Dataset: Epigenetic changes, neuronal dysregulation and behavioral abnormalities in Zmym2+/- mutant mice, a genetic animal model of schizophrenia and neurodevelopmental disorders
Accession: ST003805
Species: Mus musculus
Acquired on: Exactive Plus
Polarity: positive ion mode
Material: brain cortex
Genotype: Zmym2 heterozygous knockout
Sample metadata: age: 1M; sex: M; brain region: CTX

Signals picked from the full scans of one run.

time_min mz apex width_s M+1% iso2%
9.07 794.606 3.4e6 3 57 14
9.07 745.621 1.2e6 3 58 -
9.07 744.555 2.2e7 3 47 12
9.07 809.587 2.6e6 3 - -
9.08 720.591 3.4e7 4 41 10
9.08 718.575 1.5e7 3 46 -
9.08 726.544 3.1e6 4 49 -
9.08 762.545 2.0e6 3 46 15
9.09 676.529 1.3e6 5 44 -
9.11 810.601 5.4e8 4 52 14
9.11 768.555 1.6e8 4 47 13
9.11 627.535 9.3e5 4 43 -
9.13 832.583 8.5e6 7 52 -
9.13 790.536 6.8e6 6 49 -
9.13 600.520 8.3e5 5 44 -
9.14 860.617 5.7e6 3 54 22
9.14 838.560 2.4e6 4 - -
9.14 592.567 9.5e5 3 48 -
9.14 818.568 8.2e5 3 56 -
9.15 634.541 5.7e6 3 45 12
9.15 639.496 1.1e6 3 34 10
9.15 839.563 1.1e6 5 - -
9.16 774.601 3.1e7 4 46 -
9.16 796.583 1.8e6 4 51 -
9.16 738.544 1.4e6 3 30 18
9.17 886.633 1.0e6 3 63 -
9.17 778.617 2.1e6 2 55 -
9.17 734.615 1.3e6 3 58 -
9.18 565.567 8.0e6 3 41 7
9.18 756.636 2.0e6 3 45 16
9.18 739.573 1.3e6 2 40 -
9.18 858.597 1.0e6 3 55 -
9.18 837.620 9.5e6 5 31 8
9.19 820.626 2.2e6 3 50 14
9.20 768.587 3.6e6 3 45 8
9.20 812.545 2.0e6 3 43 -
9.20 562.520 1.9e6 3 36 -
9.20 798.646 1.2e6 3 67 -
9.20 746.607 8.2e7 3 47 12
9.20 790.561 1.2e7 4 48 -
9.21 548.504 1.7e7 6 39 9
9.21 744.591 6.4e6 4 48 -
9.21 724.527 2.7e6 5 44 -
9.21 475.415 1.6e6 6 35 -
9.21 702.544 2.8e7 4 43 13
9.22 785.586 8.5e6 5 - -
9.22 773.591 2.3e6 3 - -
9.23 762.602 6.5e8 4 47 12
9.23 720.554 2.5e6 4 44 12
9.24 784.583 1.8e7 5 - -
9.24 774.094 2.5e6 3 19 -
9.24 785.085 1.2e6 4 - -
9.25 752.560 3.2e7 3 47 17
9.25 840.576 6.5e6 3 47 15
9.25 814.623 3.0e6 5 21 -
9.25 774.542 2.8e6 3 56 -
9.26 796.622 1.6e6 3 63 -
9.26 869.562 9.0e5 5 - -
9.26 694.497 3.2e6 3 46 12
9.26 660.557 2.8e6 4 49 13
9.26 685.437 1.2e6 2 48 -
9.27 663.455 2.5e7 4 46 11
9.27 782.652 1.1e6 4 61 -
9.27 680.481 1.0e7 4 49 12
9.27 804.632 1.0e6 2 48 -
9.28 794.570 5.6e6 3 47 -
9.28 781.620 1.3e6 3 37 -
9.28 800.615 1.3e6 4 - -
9.28 721.507 1.3e6 3 - -
9.29 551.503 8.5e5 4 - -
9.29 759.639 3.9e7 3 47 13
9.29 818.606 1.7e6 3 55 -
9.30 776.560 1.3e8 3 50 14
9.30 798.541 9.6e6 4 51 16
9.30 586.541 4.1e6 3 45 8
9.30 781.581 1.7e6 4 48 19
9.30 313.274 1.2e6 3 21 -
9.30 838.632 8.3e6 3 55 14
9.31 862.633 2.1e6 3 60 16
9.32 820.622 2.1e6 3 55 -
9.32 770.607 1.1e6 4 62 -
9.33 801.560 7.9e5 3 - -
9.34 728.560 2.1e7 3 44 13
9.34 772.622 2.7e6 4 51 -
9.34 750.542 1.9e6 3 38 -
9.34 779.576 6.7e6 6 25 -
9.35 792.628 2.7e6 5 17 -
9.35 826.574 9.6e5 7 - -
9.35 811.101 8.3e5 6 - -
9.36 799.606 1.9e6 4 84 -
9.36 788.617 6.5e8 5 49 13
9.36 746.570 1.6e7 4 46 12
9.36 846.669 9.0e5 6 - -
9.37 752.560 4.7e7 4 49 13
9.37 794.606 8.3e5 5 52 -
9.38 774.542 3.3e6 6 52 -
9.38 808.666 1.2e6 4 - -
9.38 785.655 1.1e6 9 59 -
9.40 838.632 3.2e7 3 53 14
9.40 790.562 7.8e5 5 - -
9.40 796.585 2.9e7 4 52 15
9.41 594.583 4.9e6 3 40 11
9.41 818.567 2.8e6 3 47 -
9.41 860.615 1.4e6 3 45 -
9.41 576.572 1.4e6 4 46 14
9.42 616.565 1.3e6 3 39 -
9.42 830.649 8.5e5 3 62 27
9.42 788.678 8.1e5 2 - -
9.42 895.576 1.1e6 3 46 20
9.43 617.512 3.2e6 3 38 9
9.43 807.597 8.9e5 4 - -
9.43 612.557 9.4e6 3 42 10
9.43 776.616 2.3e6 4 53 -
9.43 626.573 1.4e6 3 45 12
9.43 716.560 7.9e5 3 49 -
9.45 772.586 2.5e6 5 50 17
9.45 836.614 2.4e6 5 57 -
9.45 805.680 2.3e6 3 53 13
9.45 814.633 3.5e7 4 53 15
9.46 864.649 1.1e6 5 49 -
9.46 862.633 9.9e5 3 - -
9.47 782.651 7.9e6 4 51 -
9.48 800.662 2.9e7 4 52 15
9.48 822.643 3.4e7 4 51 15
9.49 811.669 4.2e6 4 54 15
9.49 620.598 1.2e6 4 43 12
9.49 831.699 1.7e6 4 50 18
9.49 562.520 8.2e5 14 - -
9.49 686.573 2.5e6 3 52 14
9.49 691.528 1.0e6 4 49 16
9.50 755.579 2.1e6 4 - -
9.51 746.607 4.8e6 3 46 -
9.52 748.623 2.3e7 3 46 12
9.52 826.678 1.2e7 4 55 -
9.52 704.560 3.8e6 3 42 19
9.52 808.667 3.3e6 4 61 -
9.53 848.660 2.0e7 4 53 17
9.53 828.685 1.9e6 4 22 -
9.53 770.605 1.6e6 3 - -
9.53 890.639 2.7e6 4 58 -
9.53 810.681 1.9e6 4 - -
9.55 638.573 2.7e6 4 39 10
9.55 628.552 1.1e6 8 40 13
9.55 643.528 1.1e6 5 47 -
9.55 832.664 8.8e5 4 - -
9.55 822.602 1.4e6 3 52 25
9.57 662.573 4.8e7 3 46 11
9.57 667.528 2.6e7 3 44 10
9.57 802.633 2.2e6 6 54 -
9.57 804.591 1.7e6 3 53 13
9.57 840.648 1.7e6 10 50 15
9.57 645.546 1.3e6 3 44 10
9.57 676.588 1.1e7 4 46 11
9.57 683.502 3.0e6 3 49 14
9.57 864.649 1.7e6 6 - -
9.57 341.305 1.5e6 3 23 -
9.59 684.204 4.1e6 3 66 50
9.59 767.602 1.4e6 3 44 12
9.59 865.652 9.4e5 6 - -
9.59 762.646 9.4e5 3 54 -
9.60 766.655 1.1e6 4 55 -
9.61 593.599 4.5e6 4 40 9
9.61 646.614 1.5e6 4 46 -
9.61 806.649 1.4e7 3 50 -
9.61 784.667 8.4e6 3 51 15
9.61 824.659 8.2e6 3 51 -
9.61 802.677 5.3e6 3 55 17
9.62 774.540 8.0e5 5 - -
9.63 730.575 2.5e7 4 46 13
9.63 752.557 3.6e6 4 47 -
9.63 812.615 1.3e6 4 54 -
9.64 772.622 3.4e6 4 50 -
9.65 810.683 4.0e7 3 53 16
9.65 832.664 3.6e7 5 53 15
9.65 790.633 2.3e7 3 48 13
9.65 774.638 6.8e6 5 54 13
9.65 792.673 4.4e6 4 52 16
9.65 802.573 3.6e6 4 46 -
9.65 848.636 1.8e6 4 55 20
9.65 679.431 1.5e6 3 41 10
9.66 780.591 2.9e7 4 51 17
9.66 841.724 1.2e6 4 52 15
9.68 814.677 7.3e6 3 56 15
9.68 796.666 2.1e6 3 52 -
9.69 836.659 9.7e6 3 53 15
9.69 818.593 8.8e5 9 47 -
9.69 579.535 1.0e6 5 40 -
9.70 756.591 7.4e6 5 48 14
9.70 866.664 5.3e6 3 52 16
9.70 824.617 1.6e6 3 58 19
9.71 804.591 2.3e6 4 54 -
9.71 809.613 1.2e6 3 - -
9.72 778.573 1.1e6 5 - -
9.73 816.649 2.7e7 6 53 14
9.73 787.669 1.0e7 3 51 14
9.73 614.573 3.4e6 3 41 9
9.73 838.631 2.8e6 6 48 -
9.73 808.665 3.7e6 3 42 -
9.73 774.602 2.7e6 4 52 13
9.73 619.528 2.5e6 4 44 10
9.73 786.683 1.7e6 3 - -
9.73 628.588 1.2e6 4 39 9
9.76 603.534 8.8e5 4 35 10
9.78 813.686 2.3e7 3 49 14
9.78 835.666 3.8e6 3 - -
9.82 820.665 6.0e6 3 54 14
9.82 798.683 2.2e6 3 53 15
9.82 806.608 2.0e6 4 53 16
9.82 838.675 1.4e6 3 49 16
9.82 816.691 9.3e5 5 40 10
9.83 644.596 1.1e6 3 44 11
9.84 842.665 6.6e6 6 54 16
9.84 645.544 4.6e6 3 45 10
9.84 622.615 1.5e6 4 44 11
9.84 846.681 1.3e6 3 53 13
9.85 640.589 5.2e6 4 47 10
9.85 654.604 2.0e6 3 47 11
9.86 866.652 1.9e6 7 - -
9.86 789.686 9.0e5 3 52 16
9.87 833.712 1.8e6 3 50 15
9.87 859.736 1.3e6 3 56 17
9.88 850.676 3.6e7 5 54 16
9.88 828.694 2.8e7 4 54 15
9.88 810.683 7.8e6 4 52 18
9.89 648.630 8.9e6 3 46 11
9.90 630.619 2.3e6 3 45 11
9.90 867.656 9.7e5 7 - -
9.90 670.612 3.1e6 5 47 12
9.92 732.591 1.3e6 3 48 20
9.93 776.654 1.6e6 4 42 13
9.93 876.691 8.8e5 5 52 19
9.93 656.584 1.1e6 9 53 12
9.94 801.685 1.4e6 4 55 16
9.96 808.623 2.2e6 3 54 19
9.97 892.652 1.3e6 3 54 19
9.98 795.634 1.0e6 3 55 15
9.99 830.665 9.4e5 5 58 -
9.99 758.607 8.9e6 5 49 16
10.00 834.681 2.8e7 4 - -
10.00 780.589 1.4e6 5 49 -
10.01 802.668 1.1e6 4 55 15
10.01 812.699 2.0e7 3 53 16
10.01 835.684 1.5e7 5 29 6
10.01 794.687 2.3e6 4 56 15
10.01 830.709 2.1e6 4 54 15
10.01 850.654 1.1e6 4 55 19
10.02 853.694 1.3e6 5 - -
10.05 818.665 2.6e6 5 51 15
10.05 647.460 7.7e6 4 47 11
10.05 860.696 9.0e5 4 58 17
10.07 842.709 8.6e5 4 61 14
10.08 864.691 2.0e6 3 56 17
10.08 784.623 2.4e6 5 53 18
10.11 647.560 1.3e6 6 46 -
10.13 642.605 8.4e5 5 43 12
10.13 836.696 4.7e6 3 49 14
10.13 814.715 1.7e6 4 - -
10.14 815.701 5.2e6 4 53 15
10.16 629.549 9.6e5 4 43 -
10.17 844.681 1.4e7 4 53 15
10.17 846.624 1.0e6 5 49 15
10.17 758.223 2.9e6 3 71 55
10.18 866.663 1.3e6 4 57 20
10.20 848.697 1.2e6 3 51 -
10.22 673.576 1.1e6 5 45 11
10.23 870.697 4.8e6 4 54 17
10.24 650.646 1.3e6 4 47 13
10.25 672.628 1.4e6 4 47 11
10.27 878.708 1.3e6 6 54 16
10.30 760.624 1.3e6 4 47 20
10.31 684.615 9.0e5 7 48 11
10.33 894.697 1.2e6 3 53 20
10.37 786.639 1.5e6 6 51 20
10.37 858.697 1.4e6 4 55 17
10.45 846.696 1.3e6 4 52 17
10.57 872.712 1.2e7 3 56 16
10.57 894.694 1.2e6 4 51 19
10.59 814.673 8.0e6 3 60 18
10.59 819.628 7.5e6 4 56 19
10.59 835.602 2.1e6 4 58 23
10.59 828.688 2.1e6 4 63 18
10.67 701.607 7.9e5 4 47 12
10.69 550.557 1.3e6 5 39 8
10.74 832.242 1.7e6 3 78 67
11.06 729.638 1.2e6 3 48 14
11.06 724.683 8.6e5 3 48 14
11.10 578.588 9.3e5 5 45 -
11.13 812.657 8.9e6 3 61 18
11.13 817.612 4.7e6 3 58 18
11.13 826.672 3.5e6 3 59 18
11.13 795.630 1.8e6 3 62 21
11.13 833.585 1.0e6 3 60 24
11.22 882.735 2.9e6 3 67 21
11.22 887.691 2.7e6 3 66 22
11.22 903.664 1.1e6 3 68 26
11.22 896.751 8.4e5 3 69 26
11.27 906.261 1.3e6 3 92 79
11.32 441.298 1.1e6 243 - -
11.33 419.316 3.4e6 297 29 -
11.39 768.709 1.1e6 4 56 15
11.50 968.772 1.1e6 3 70 23
11.51 794.724 1.4e6 5 56 -
11.51 799.680 8.8e5 5 54 15
11.54 782.724 1.0e6 5 55 15
11.64 820.740 1.1e6 6 53 -
11.66 808.740 1.3e6 5 - -
11.66 450.358 9.9e5 267 - -
11.71 796.740 2.0e6 5 54 17
11.71 801.695 1.1e6 5 55 16
11.74 894.735 1.1e6 4 70 -
11.75 880.719 3.4e6 3 65 21
11.75 885.674 1.5e6 3 67 23
11.75 980.279 1.3e6 3 90 84
11.75 896.772 2.9e6 3 64 23
11.75 901.726 1.7e6 3 63 22
11.81 827.711 1.1e6 5 59 -
11.82 369.352 1.0e6 6 29 4
11.82 822.756 2.3e6 5 58 -
11.84 922.787 2.4e6 3 67 23
11.84 927.742 1.3e6 4 66 23
11.86 810.756 1.6e6 5 57 17
11.93 848.772 1.2e6 8 62 -
11.97 874.787 1.1e6 4 60 21
11.97 836.772 1.1e6 6 - -
12.02 824.772 4.1e6 4 56 17
12.02 829.727 2.1e6 4 57 16
12.02 838.787 9.8e5 4 58 18
12.02 845.701 7.8e5 4 59 22
12.08 929.758 1.1e6 4 69 24
12.08 924.803 1.9e6 4 65 22
12.12 864.802 9.5e5 4 57 20
12.12 850.787 4.2e6 4 59 19
12.12 855.742 2.3e6 4 57 18
12.17 900.803 1.0e6 4 62 23
12.19 838.787 8.1e5 6 60 -
12.21 876.803 2.3e6 4 64 21
12.21 881.758 1.3e6 5 59 21
12.23 369.352 9.3e5 5 31 -
12.32 902.818 1.3e6 4 69 21
12.32 907.774 8.3e5 4 59 23
12.37 852.803 3.0e6 4 58 18
12.37 857.758 1.7e6 4 56 18
12.47 878.819 1.9e6 4 64 20
12.47 883.774 1.3e6 4 61 -
12.74 880.834 1.0e6 4 57 19
13.27 363.253 7.8e5 298 - -
13.32 237.075 1.3e6 246 - -
13.36 288.290 5.9e6 278 19 -
13.36 316.321 2.2e6 278 - -
13.56 236.072 1.3e7 248 - -
14.41 228.933 1.3e6 6 5 2
